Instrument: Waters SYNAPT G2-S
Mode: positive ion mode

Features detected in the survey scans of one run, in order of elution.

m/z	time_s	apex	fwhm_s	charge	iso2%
473.207	175	9.0e2	5	-	-
353.197	175	7.5e2	11	-	-
335.184	175	5.3e2	5	-	-
253.142	176	1.3e3	4	-	-
203.128	176	1.2e3	7	-	-
267.157	176	1.1e3	4	-	-
471.089	177	7.3e3	5	-	-
226.144	177	3.3e3	5	-	-
311.160	177	2.0e3	5	-	-
293.150	177	9.7e2	3	-	-
227.071	177	6.1e2	7	-	-
157.123	177	5.9e2	7	-	-
144.993	177	4.8e2	13	-	-
116.976	177	3.9e2	28	-	-
207.065	177	3.8e2	16	-	-
125.986	178	4.2e2	12	-	-
130.050	180	3.4e3	4	-	-
308.151	180	2.4e3	4	-	-
151.076	180	2.2e3	5	-	-
330.135	180	1.7e3	5	-	-
109.065	180	1.3e3	4	-	-
413.199	180	8.8e2	8	-	-
248.131	180	8.1e2	6	-	-
269.172	180	6.8e2	17	-	-
221.117	180	5.3e2	15	-	-
251.126	180	4.3e2	5	-	-
164.107	180	4.2e2	21	-	-
284.094	180	4.2e2	8	-	-
266.138	181	4.7e3	5	-	-
191.143	181	2.4e3	7	-	-
149.097	181	1.4e3	6	-	-
275.092	181	1.2e3	5	-	-
181.123	181	9.0e2	6	-	-
231.137	181	8.9e2	6	-	-
161.098	181	8.6e2	5	-	-
293.135	181	8.4e2	6	-	-
111.081	181	8.3e2	11	-	-
195.137	181	6.1e2	5	-	-
113.964	181	4.5e2	29	-	-
102.014	181	4.4e2	14	-	-
225.110	181	4.2e2	14	-	-
201.127	181	4.0e2	13	-	-
173.060	181	3.9e2	6	-	-
263.127	181	3.9e2	10	-	-
264.121	182	2.8e3	3	-	-
125.096	182	2.6e3	4	-	-
612.228	182	2.6e3	4	-	-
167.107	182	1.6e3	9	-	-
137.096	182	1.0e3	6	-	-
257.071	182	9.0e2	16	-	-
330.227	182	5.8e2	12	-	-
339.018	182	5.0e2	12	-	-
447.092	183	5.0e3	7	1	-
209.154	183	1.0e3	6	-	-
385.185	183	6.4e2	6	-	-
419.134	184	6.5e3	4	-	-
123.044	184	5.7e3	4	-	-
457.088	184	5.1e3	5	-	-
271.060	184	3.1e3	6	-	-
107.050	184	2.7e3	5	-	-
251.162	184	2.5e3	4	-	-
267.101	184	2.4e3	3	-	-
365.102	184	2.4e3	3	-	-
309.110	184	2.2e3	3	-	-
133.065	184	2.2e3	4	-	-
479.166	184	2.1e3	3	-	-
237.149	184	2.0e3	6	-	-
219.138	184	1.4e3	5	-	-
295.151	184	7.3e2	10	-	-
188.073	184	3.6e2	13	-	-
443.121	185	1.0e3	4	-	-
246.044	185	8.0e2	4	-	-
193.159	185	5.2e2	7	-	-
199.076	185	4.3e2	25	-	-
617.231	185	3.8e2	17	-	-
407.087	185	3.5e2	22	-	-
465.073	186	5.0e3	4	1	-
464.066	186	4.7e3	4	-	-
411.155	186	3.3e3	4	-	-
212.089	186	2.3e3	4	-	-
149.060	186	2.3e3	6	-	-
783.117	186	2.2e3	4	-	-
244.028	186	1.9e3	6	-	-
656.183	186	1.8e3	4	-	-
433.127	186	1.5e3	4	-	-
319.061	186	1.5e3	4	-	-
547.069	186	1.1e3	4	-	-
205.086	186	3.6e2	10	-	-
277.047	187	3.3e3	10	1	-
181.086	187	2.4e3	4	-	-
313.162	187	1.7e3	5	-	-
304.060	187	1.1e3	6	-	-
113.987	187	8.5e2	7	-	-
250.045	187	6.3e2	4	-	-
257.037	187	5.7e2	4	-	-
132.081	187	5.4e2	20	-	-
268.154	187	3.5e2	29	-	-
273.076	188	5.7e3	4	-	-
302.196	188	1.5e3	5	-	-
667.297	188	1.5e3	3	-	-
413.215	188	7.9e2	11	1	-
299.055	188	7.5e2	4	-	-
346.169	188	7.1e2	6	-	-
498.086	188	6.1e2	5	-	-
237.123	189	5.8e3	4	-	-
335.022	189	4.3e3	27	1	-
279.134	189	3.6e3	4	-	-
204.102	189	1.2e3	3	-	-
276.126	189	9.1e2	6	-	-
413.995	189	3.7e2	5	-	-
165.054	190	1.3e3	5	-	-
311.143	190	8.2e2	6	-	-
234.149	190	5.5e2	7	-	-
555.049	190	4.3e2	5	-	-
133.065	191	7.3e3	4	-	-
226.144	191	5.7e3	4	-	-
859.240	191	5.6e3	4	-	-
339.122	191	5.3e3	4	-	-
255.102	191	5.2e3	4	-	-
147.044	191	4.6e3	4	-	-
285.112	191	4.3e3	4	1	-
401.123	191	3.9e3	4	1	-
347.092	191	3.1e3	4	-	-
263.055	191	2.8e3	4	-	-
189.055	191	2.0e3	3	-	-
1065.797	191	2.0e3	6	-	-
219.065	191	1.7e3	4	-	-
337.107	191	1.4e3	5	-	-
151.112	191	1.2e3	6	-	-
503.086	191	1.2e3	5	-	-
473.052	191	1.2e3	4	-	-
137.060	191	1.1e3	4	-	-
517.112	191	9.9e2	5	-	-
133.101	191	9.6e2	8	-	-
321.113	191	8.5e2	4	-	-
194.067	191	7.4e2	7	-	-
265.084	191	6.3e2	7	-	-
425.142	191	5.2e2	4	-	-
219.104	191	3.6e2	5	-	-
269.136	192	2.0e3	7	-	-
259.097	192	1.8e3	7	-	-
211.133	192	7.6e2	3	-	-
260.103	192	6.3e2	4	-	-
475.055	192	4.9e2	4	-	-
463.098	192	4.3e2	10	-	-
410.181	192	4.2e2	5	-	-
345.151	193	5.4e2	11	-	-
165.128	193	4.7e2	12	-	-
238.144	194	5.9e3	5	1	-
156.066	194	4.2e3	5	-	-
163.112	194	3.0e3	5	-	-
240.160	194	2.9e3	5	-	-
191.143	194	2.0e3	5	-	-
121.101	194	1.6e3	5	-	-
135.117	194	1.1e3	5	-	-
173.133	194	9.9e2	5	-	-
294.110	194	9.0e2	4	-	-
209.153	194	8.0e2	6	-	-
145.102	194	6.8e2	12	-	-
109.065	194	6.4e2	7	-	-
231.136	194	3.8e2	8	-	-
285.076	196	2.7e3	11	1	-
287.054	196	1.3e3	6	-	-
217.124	196	1.1e3	7	-	-
376.223	196	9.9e2	18	-	-
337.037	196	8.7e2	15	-	-
1132.116	196	7.8e2	5	3	-
257.081	196	7.3e2	15	-	-
291.120	196	5.9e2	5	-	-
425.176	196	5.6e2	5	-	-
307.058	196	5.3e2	11	-	-
290.136	196	4.3e2	6	-	-
275.125	197	3.7e3	5	-	-
266.138	197	2.2e3	6	-	-
235.133	197	2.2e3	5	-	-
106.065	197	1.7e3	5	-	-
217.121	197	1.4e3	8	-	-
189.127	197	1.1e3	6	-	-
207.138	197	9.8e2	14	-	-
306.132	197	9.5e2	7	-	-
233.117	197	4.7e2	14	-	-
507.112	198	7.5e3	4	1	-
412.142	198	5.3e3	4	-	-
331.080	198	1.8e3	3	-	-
149.096	198	1.0e3	10	-	-
220.079	198	6.4e2	5	-	-
249.149	198	5.0e2	6	-	-
191.107	198	4.8e2	14	-	-
459.128	199	5.9e3	4	-	-
256.154	199	3.9e3	5	-	-
396.111	199	2.3e3	4	-	-
239.125	199	1.8e3	4	-	-
181.122	199	1.5e3	5	-	-
477.102	199	1.4e3	4	-	-
610.211	199	1.1e3	4	-	-
235.093	199	7.6e2	5	-	-
325.085	199	6.2e2	4	-	-
301.073	199	6.1e2	16	-	-
195.101	199	5.6e2	5	-	-
267.120	199	4.1e2	8	-	-
